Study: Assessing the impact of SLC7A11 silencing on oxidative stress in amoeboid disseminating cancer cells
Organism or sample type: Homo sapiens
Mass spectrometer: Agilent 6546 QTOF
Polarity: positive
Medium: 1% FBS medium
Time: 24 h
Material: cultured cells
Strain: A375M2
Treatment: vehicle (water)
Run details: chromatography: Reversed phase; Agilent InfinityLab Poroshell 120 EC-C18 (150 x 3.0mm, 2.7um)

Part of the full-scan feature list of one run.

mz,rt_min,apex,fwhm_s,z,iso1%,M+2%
395.166,16.59,1.8e4,8,1,24,-
309.129,16.64,1.1e4,7,1,26,-
474.258,16.66,7.9e3,6,1,31,-
419.238,16.66,6.5e3,8,1,39,-
418.193,16.68,5.9e3,5,-,-,-
311.145,16.69,3.2e4,10,1,19,-
489.301,16.69,8.2e3,12,1,36,-
270.314,16.71,3.4e4,5,1,20,-
785.272,16.71,6.8e3,9,1,50,-
342.371,16.73,2.0e4,5,1,26,-
769.300,16.73,1.6e4,8,1,48,19
664.197,16.73,1.0e4,8,1,45,-
340.356,16.74,2.2e4,5,1,26,-
287.084,16.74,2.0e4,7,1,18,10
146.972,16.74,7.1e3,89,-,-,-
789.245,16.76,1.4e4,11,1,47,22
447.124,16.76,1.1e4,6,-,-,-
775.276,16.76,8.1e3,6,-,-,-
451.059,16.76,7.5e3,6,-,-,-
429.077,16.76,6.3e3,6,-,-,-
388.092,16.78,2.5e4,6,1,25,13
898.318,16.79,1.4e4,20,-,-,-
299.181,16.81,1.1e4,6,1,26,-
348.325,16.83,6.8e3,5,-,-,-
116.052,16.83,6.0e3,8,-,-,-
100.075,16.83,5.5e3,29,-,-,-
245.077,16.84,6.1e3,5,-,-,-
340.356,16.88,2.5e4,5,1,19,-
350.985,16.88,7.0e3,9,-,-,-
348.988,16.88,6.2e3,11,-,-,-
445.181,16.89,5.9e3,14,1,36,-
237.111,16.91,3.7e4,6,1,17,-
355.147,16.91,3.2e4,5,1,23,-
316.319,16.91,2.1e4,4,1,24,-
282.277,16.91,5.9e3,5,-,-,-
209.116,16.93,3.4e4,6,1,16,-
293.173,16.93,1.1e4,7,-,-,-
346.308,16.93,8.6e3,6,1,35,-
420.163,16.93,6.7e3,5,-,-,-
349.137,16.93,6.6e3,6,-,-,-
403.197,16.94,2.1e4,9,1,32,-
383.181,16.94,1.3e4,9,1,27,17
219.137,16.94,5.8e3,6,-,-,-
455.180,16.94,5.7e3,6,-,-,-
419.170,16.96,1.7e4,9,1,39,19
232.111,16.96,1.6e4,7,1,21,-
228.267,16.96,1.3e4,6,1,15,-
439.207,16.96,1.1e4,5,1,40,18
899.321,16.98,7.0e3,21,-,-,-
515.280,16.99,1.6e4,22,1,33,-
338.259,16.99,6.4e3,5,-,-,-
342.371,17.01,2.3e4,5,1,36,-
587.301,17.01,6.6e3,19,-,-,-
385.160,17.03,8.4e3,6,-,-,-
290.283,17.03,7.1e3,6,-,-,-
469.160,17.04,9.6e3,7,1,27,-
571.361,17.04,6.2e3,30,1,50,-
453.186,17.06,3.5e4,5,1,27,5
103.955,17.06,3.4e4,337,-,-,-
277.176,17.06,1.1e4,8,1,22,-
209.152,17.06,7.9e3,6,-,-,-
231.134,17.06,5.6e3,6,-,-,-
340.356,17.08,3.1e4,5,1,26,-
789.245,17.08,2.5e4,7,1,54,20
374.325,17.08,2.5e4,5,1,23,-
449.146,17.09,1.8e4,5,1,25,-
537.206,17.09,7.7e3,6,1,36,-
268.262,17.09,7.2e3,7,-,-,-
393.307,17.11,1.6e4,7,1,32,-
326.376,17.11,1.3e4,13,1,35,-
371.325,17.11,9.6e3,7,1,30,-
456.197,17.11,7.5e3,13,1,42,-
569.361,17.13,3.3e4,54,1,34,13
437.191,17.13,1.8e4,6,1,31,-
343.330,17.13,6.6e3,6,-,-,-
365.312,17.14,3.5e4,5,1,21,-
453.166,17.14,1.1e4,8,1,28,-
843.394,17.14,6.3e3,9,1,47,-
316.319,17.14,6.1e3,5,-,-,-
338.261,17.16,9.8e3,5,1,30,-
536.280,17.16,5.8e3,5,1,33,-
513.264,17.19,7.4e3,13,1,37,-
380.254,17.21,6.6e3,6,-,-,-
258.278,17.26,2.9e4,5,1,15,-
774.274,17.26,8.2e3,5,-,-,-
789.245,17.26,7.5e3,5,-,-,-
514.145,17.26,5.6e3,9,1,28,-
315.155,17.28,1.1e4,5,-,-,-
507.197,17.28,1.0e4,7,1,34,-
331.129,17.28,9.6e3,5,-,-,-
265.178,17.28,5.5e3,6,-,-,-
921.398,17.31,5.7e3,3,-,-,-
281.137,17.33,2.4e4,6,1,18,-
951.595,17.33,8.8e3,7,1,58,30
753.572,17.33,6.4e3,7,1,59,-
432.236,17.34,2.5e4,6,1,31,-
135.080,17.34,1.6e4,6,-,-,-
473.262,17.34,1.0e4,8,-,-,-
488.298,17.34,9.5e3,6,1,43,-
107.085,17.34,6.8e3,6,-,-,-
